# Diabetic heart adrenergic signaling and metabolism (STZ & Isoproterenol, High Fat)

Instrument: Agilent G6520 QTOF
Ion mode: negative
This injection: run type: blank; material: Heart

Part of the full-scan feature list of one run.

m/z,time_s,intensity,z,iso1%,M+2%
871.564,16,1.7e3,-,-,-
848.532,46,1.7e3,1,44,-
871.575,47,2.3e3,-,-,-
727.518,47,1.4e3,-,-,-
727.522,60,1.4e3,-,-,-
762.490,74,1.7e3,1,55,-
635.185,86,1.8e3,-,-,-
565.517,90,1.4e3,-,-,-
603.491,91,2.7e3,1,29,-
285.089,91,1.4e3,-,-,-
624.533,94,1.4e3,1,50,-
564.516,95,3.4e3,-,-,-
848.478,95,2.4e3,-,-,-
631.514,96,1.4e3,-,-,-
657.540,97,1.4e3,1,61,26
122.961,99,5.2e3,-,-,-
197.797,99,1.6e3,-,-,-
445.177,99,1.4e3,-,-,-
188.930,100,2.4e3,-,-,-
249.027,101,2.1e3,-,-,-
339.019,101,1.7e3,-,-,-
1058.519,101,1.5e3,1,63,-
345.077,102,3.6e3,1,21,44
176.036,102,1.6e3,-,-,-
388.118,102,1.6e3,-,-,-
138.933,102,1.4e3,-,-,-
274.040,103,2.8e3,-,-,-
247.031,104,4.3e3,-,-,-
232.914,104,3.3e3,-,-,-
286.896,104,1.8e3,-,-,-
141.009,107,2.6e3,-,-,-
965.969,108,2.2e3,1,21,-
453.187,111,2.0e3,-,-,-
507.195,111,1.8e3,-,-,-
479.199,111,1.7e3,-,-,-
423.127,111,1.4e3,-,-,-
491.209,112,5.3e3,-,-,-
432.209,112,2.8e3,-,-,-
515.214,112,2.5e3,-,-,-
349.103,112,1.5e3,-,-,-
455.202,113,5.6e3,1,26,-
606.320,113,4.0e3,1,43,-
517.221,113,2.7e3,-,-,-
576.296,113,2.7e3,-,-,-
614.271,113,2.2e3,-,-,-
124.995,113,2.1e3,-,-,-
489.215,113,1.8e3,-,-,-
612.265,113,1.7e3,-,-,-
391.240,113,1.4e3,-,-,-
467.178,114,6.0e3,-,-,-
481.207,114,5.3e3,1,28,-
505.285,114,4.8e3,-,-,-
464.262,114,4.6e3,-,-,-
542.298,114,4.1e3,-,-,-
180.011,114,3.6e3,-,-,-
626.325,114,3.5e3,-,-,-
574.294,114,2.4e3,-,-,-
488.261,114,1.7e3,-,-,-
926.520,114,1.5e3,1,62,-
484.235,114,1.5e3,-,-,-
1074.625,114,1.4e3,-,-,-
564.310,114,1.3e3,-,-,-
928.538,115,6.0e3,1,56,-
468.230,115,5.8e3,-,-,-
152.988,115,5.4e3,-,-,-
540.311,115,4.5e3,-,-,-
407.206,115,4.3e3,1,24,-
1049.613,115,3.5e3,1,61,75
952.537,115,3.3e3,-,-,-
559.306,115,2.6e3,-,-,-
483.215,115,2.5e3,-,-,-
628.314,115,2.5e3,1,53,-
415.292,115,2.5e3,-,-,-
568.332,115,1.8e3,-,-,-
1075.620,115,1.6e3,1,52,-
462.252,115,1.6e3,-,-,-
527.289,115,1.6e3,-,-,-
976.534,115,1.5e3,1,54,-
544.298,115,1.5e3,-,-,-
471.216,115,1.4e3,-,-,-
518.302,116,5.3e3,-,-,-
157.115,116,4.4e3,-,-,-
479.282,116,4.0e3,-,-,-
930.552,116,3.2e3,1,53,23
415.287,116,2.6e3,-,-,-
918.554,116,2.4e3,1,51,25
942.551,116,2.4e3,1,49,49
219.165,116,2.1e3,-,-,-
474.208,116,2.1e3,-,-,-
503.271,116,2.0e3,-,-,-
224.055,116,1.7e3,-,-,-
1074.612,116,1.4e3,-,-,-
493.194,117,4.9e3,-,-,-
461.250,117,4.1e3,1,42,29
1025.599,117,3.2e3,1,59,53
520.318,117,2.3e3,1,40,-
954.551,117,2.1e3,-,-,-
600.304,117,1.9e3,-,-,-
465.265,117,1.6e3,-,-,-
627.327,117,1.4e3,-,-,-
470.218,117,1.3e3,-,-,-
460.241,118,4.6e3,-,-,-
590.284,118,3.8e3,1,50,-
526.294,118,3.7e3,-,-,-
469.207,118,3.3e3,-,-,-
483.223,118,2.8e3,-,-,-
458.223,118,2.7e3,-,-,-
478.278,118,2.3e3,-,-,-
507.306,118,2.0e3,-,-,-
452.260,118,1.8e3,-,-,-
953.540,118,1.6e3,-,-,-
550.295,119,4.7e3,1,37,-
570.320,119,2.6e3,1,49,-
423.233,119,1.8e3,-,-,-
256.049,119,1.4e3,-,-,-
1073.615,120,2.4e3,-,-,-
381.191,120,2.1e3,-,-,-
516.267,120,1.8e3,-,-,-
313.107,121,5.4e3,-,-,-
588.246,122,3.0e3,-,-,-
603.939,122,1.4e3,-,-,-
338.079,122,1.3e3,-,-,-
329.162,123,2.5e3,-,-,-
614.278,123,2.2e3,-,-,-
443.119,123,1.4e3,-,-,-
220.137,124,3.6e3,-,-,-
150.048,124,3.2e3,-,-,-
502.257,124,2.8e3,-,-,-
425.216,124,1.6e3,-,-,-
727.970,125,5.1e3,1,21,-
446.178,125,3.8e3,-,-,-
207.068,125,2.9e3,-,-,-
581.939,125,2.7e3,-,-,-
151.047,125,2.6e3,-,-,-
179.049,125,2.4e3,-,-,-
421.209,125,2.4e3,-,-,-
265.098,125,1.7e3,-,-,-
185.034,126,2.0e3,-,-,-
612.251,126,1.7e3,-,-,-
345.132,126,1.4e3,-,-,-
108.990,127,2.0e3,-,-,-
224.018,128,2.0e3,-,-,-
305.236,128,2.0e3,-,-,-
624.537,129,5.5e3,-,-,-
401.312,129,5.1e3,-,-,-
644.574,129,4.8e3,1,43,-
227.191,129,4.7e3,1,15,-
309.265,129,4.5e3,-,-,-
702.521,129,4.4e3,-,-,-
285.087,129,4.4e3,-,-,-
641.549,129,4.3e3,-,-,-
327.219,129,4.2e3,-,-,-
309.209,129,3.8e3,-,-,-
551.325,129,3.6e3,-,-,-
599.213,129,3.6e3,1,58,-
144.038,129,3.1e3,-,-,-
149.002,129,3.1e3,-,-,-
642.548,129,3.1e3,-,-,-
646.588,129,2.9e3,1,50,-
473.367,129,2.8e3,-,-,-
371.053,129,2.7e3,-,-,-
225.016,129,2.3e3,-,-,-
634.591,129,2.2e3,-,-,-
305.233,129,2.1e3,-,-,-
311.224,129,2.0e3,-,-,-
648.603,129,1.9e3,1,58,-
146.018,129,1.8e3,-,-,-
675.493,129,1.8e3,-,-,-
307.251,129,1.7e3,-,-,-
345.266,129,1.6e3,-,-,-
315.065,129,1.6e3,-,-,-
403.297,129,1.6e3,-,-,-
339.214,129,1.6e3,-,-,-
311.273,129,1.4e3,-,-,-
616.538,129,1.3e3,-,-,-
233.144,130,5.6e3,1,23,-
894.591,130,2.5e3,1,77,102
461.342,130,2.0e3,-,-,-
91.016,130,1.7e3,-,-,-
692.591,130,1.4e3,-,-,-
850.476,131,2.9e3,-,-,-
751.526,131,1.9e3,-,-,-
788.520,131,1.7e3,-,-,-
509.343,131,1.7e3,1,41,46
762.505,131,1.6e3,-,-,-
700.520,131,1.5e3,-,-,-
803.560,131,1.5e3,-,-,-
652.516,132,5.5e3,-,-,-
820.540,132,5.3e3,-,-,-
281.036,132,4.8e3,-,-,-
822.584,132,4.2e3,-,-,-
823.596,132,3.5e3,1,54,-
808.543,132,3.3e3,1,53,47
835.612,132,3.2e3,-,-,-
421.128,132,3.1e3,1,35,-
256.049,132,2.7e3,-,-,-
780.539,132,2.5e3,1,67,66
836.600,132,2.3e3,-,-,-
752.531,132,2.2e3,-,-,-
402.302,132,2.2e3,-,-,-
834.555,132,2.0e3,-,-,-
804.548,132,1.6e3,1,77,-
830.558,132,1.4e3,-,-,-
794.539,133,4.1e3,1,57,-
858.553,133,4.1e3,1,64,59
201.025,133,3.8e3,-,-,-
587.300,133,3.2e3,-,-,-
844.538,133,2.7e3,-,-,-
796.548,133,2.3e3,-,-,-
1037.744,133,1.8e3,1,70,40
803.555,133,1.5e3,-,-,-
1011.729,134,2.3e3,1,68,25
837.609,134,2.2e3,-,-,-
733.521,134,1.9e3,-,-,-
1009.718,134,1.7e3,1,81,-
755.527,134,1.7e3,1,59,-
749.519,134,1.6e3,-,-,-
689.475,135,2.2e3,-,-,-
779.539,135,1.5e3,-,-,-
983.962,136,3.7e3,-,-,-
753.522,136,2.6e3,-,-,-
711.544,136,2.2e3,-,-,-
674.560,136,2.1e3,-,-,-
754.532,136,2.0e3,-,-,-
673.464,136,1.4e3,-,-,-
659.481,137,5.5e3,-,-,-
731.511,137,4.6e3,1,54,-
849.594,137,3.6e3,-,-,-
651.495,137,3.6e3,-,-,-
278.165,137,2.9e3,-,-,-
688.570,137,2.3e3,-,-,-
636.191,137,1.9e3,-,-,-
729.502,138,4.0e3,1,64,-
991.921,138,1.8e3,-,-,-
711.916,138,1.7e3,-,-,-
806.557,138,1.7e3,-,-,-
395.078,138,1.5e3,-,-,-
1121.985,138,1.5e3,-,-,-
293.047,138,1.4e3,-,-,-
124.000,139,2.5e3,-,-,-
321.063,139,2.2e3,-,-,-
751.535,139,2.1e3,-,-,-
174.046,139,1.6e3,-,-,-
768.524,139,1.5e3,-,-,-
134.887,140,5.7e3,-,-,-
116.922,140,4.6e3,-,-,-
841.940,140,3.1e3,-,-,-
699.490,140,2.6e3,-,-,-
136.884,140,2.3e3,-,-,-
661.463,140,2.3e3,-,-,-
614.508,140,1.9e3,-,-,-
1159.956,140,1.7e3,-,-,-
515.135,140,1.4e3,-,-,-
293.043,140,1.3e3,-,-,-
709.919,141,4.7e3,-,-,-
635.187,141,2.9e3,-,-,-
637.188,141,1.6e3,-,-,-
211.071,142,5.8e3,-,-,-
197.058,142,4.4e3,-,-,-
367.229,142,3.7e3,1,32,41
519.093,142,3.2e3,1,44,-
93.029,142,3.0e3,-,-,-
697.479,142,2.8e3,-,-,-
502.258,143,3.5e3,-,-,-
592.340,143,3.4e3,2,50,-
514.288,143,3.2e3,-,-,-
516.277,143,3.1e3,-,-,-
545.305,143,1.9e3,-,-,-
529.287,144,6.0e3,-,-,-
1121.657,144,4.2e3,1,78,103
391.267,144,2.3e3,-,-,-
992.567,144,1.4e3,-,-,-
954.553,145,5.2e3,1,57,-
1098.645,145,5.0e3,-,-,-
630.345,145,3.3e3,1,48,-
151.045,145,3.2e3,-,-,-
966.552,145,3.0e3,1,66,-
574.296,145,3.0e3,1,44,-
1125.667,145,2.6e3,1,58,-
968.567,145,2.5e3,1,54,-
978.556,145,2.3e3,-,-,-
543.306,145,1.8e3,-,-,-
484.241,145,1.8e3,-,-,-
393.227,145,1.4e3,-,-,-
460.240,146,5.8e3,-,-,-
607.354,146,4.4e3,-,-,-
407.204,146,3.8e3,-,-,-
564.328,146,3.3e3,1,44,-
980.566,146,2.8e3,1,49,-
1047.625,146,2.7e3,1,60,-
519.300,146,2.5e3,-,-,-
490.278,146,1.9e3,-,-,-
1023.597,146,1.5e3,1,63,-
748.502,147,5.4e3,1,47,-
478.278,147,5.0e3,-,-,-
698.489,147,4.7e3,-,-,-
750.526,147,4.2e3,-,-,-
724.502,147,3.9e3,-,-,-
816.529,147,3.1e3,1,66,-
774.527,147,3.1e3,1,59,100
788.508,147,3.0e3,1,49,-
284.256,147,2.8e3,-,-,-
802.550,147,2.7e3,-,-,-
970.583,147,2.6e3,1,51,-
381.190,147,2.1e3,-,-,-
488.260,147,1.9e3,-,-,-
902.526,147,1.9e3,1,55,-
764.500,147,1.9e3,-,-,-
752.513,147,1.6e3,-,-,-
746.489,147,1.6e3,1,59,-
491.230,147,1.6e3,-,-,-
999.606,147,1.4e3,-,-,-
544.302,148,5.4e3,-,-,-
975.613,148,4.0e3,-,-,-
778.559,148,3.3e3,-,-,-
1063.666,148,2.9e3,1,68,36
419.240,148,2.7e3,1,25,85
78.954,148,2.2e3,-,-,-
449.248,148,2.1e3,-,-,-
766.511,148,1.7e3,-,-,-
1021.613,148,1.3e3,-,-,-
608.367,149,4.7e3,1,35,-
492.295,149,4.7e3,1,40,-
674.368,149,3.9e3,1,39,-
452.260,149,3.3e3,-,-,-
451.263,149,2.7e3,-,-,-
1035.643,149,2.1e3,1,51,-
1003.638,149,2.1e3,1,67,-
168.034,149,1.4e3,-,-,-
496.267,150,5.6e3,1,29,-
124.994,150,4.8e3,-,-,-
702.395,150,2.2e3,1,32,-
636.335,150,2.1e3,-,-,-
916.560,150,1.9e3,1,59,-
1091.692,150,1.3e3,1,60,-
1081.660,151,5.7e3,1,54,47
496.273,151,5.7e3,-,-,-
974.613,151,3.9e3,-,-,-
596.364,151,2.8e3,1,38,-
972.596,151,2.5e3,-,-,-
591.294,151,2.3e3,-,-,-
890.540,151,1.8e3,1,53,-
664.360,151,1.6e3,-,-,-
635.388,151,1.4e3,-,-,-
598.352,152,2.4e3,1,35,-
395.235,152,2.2e3,-,-,-
491.223,152,2.0e3,-,-,-
122.029,152,1.9e3,-,-,-
618.320,153,5.0e3,-,-,-
516.297,153,3.1e3,-,-,-
473.239,153,1.4e3,-,-,-
431.201,154,4.9e3,1,21,-
594.358,154,2.9e3,1,37,-
425.214,154,2.9e3,1,21,-
467.178,154,2.6e3,-,-,-
445.216,154,1.5e3,-,-,-
592.335,154,1.4e3,-,-,-
495.208,154,2.7e3,-,-,-
546.295,154,2.2e3,-,-,-
493.193,154,1.9e3,-,-,-
485.247,154,1.6e3,-,-,-
612.364,154,1.6e3,1,34,-
509.216,154,1.5e3,-,-,-
245.065,155,1.4e3,-,-,-
588.241,156,2.3e3,1,33,-
134.887,157,3.3e3,1,17,39
448.917,157,1.8e3,-,-,-
185.034,157,1.7e3,-,-,-
442.116,157,1.7e3,-,-,-
443.113,158,2.4e3,1,36,-
223.014,158,1.5e3,-,-,-
142.058,159,4.0e3,-,-,-
245.062,159,1.8e3,-,-,-
280.030,159,1.5e3,-,-,-
201.025,159,1.4e3,-,-,-
283.095,160,1.5e3,-,-,-
281.026,161,5.7e3,-,-,-
244.053,161,1.4e3,-,-,-
186.046,162,2.8e3,-,-,-
172.949,164,2.1e3,-,-,-
468.953,166,1.5e3,-,-,-
430.956,167,1.5e3,-,-,-
418.957,168,4.1e3,-,-,-
505.196,168,2.0e3,-,-,-
537.125,168,1.7e3,-,-,-
154.939,168,1.5e3,-,-,-
865.413,169,4.9e3,-,-,-
916.526,169,2.8e3,1,50,-
539.122,169,1.4e3,-,-,-
321.196,170,3.8e3,-,-,-
351.205,170,2.4e3,-,-,-
395.233,170,2.3e3,1,21,-
439.258,170,1.6e3,-,-,-
395.231,171,2.0e3,1,24,-
880.539,171,1.8e3,1,66,-
218.976,171,1.5e3,-,-,-
307.181,172,5.7e3,1,26,-
337.191,172,4.7e3,1,20,-
370.880,172,4.1e3,-,-,-
381.218,172,3.6e3,-,-,-
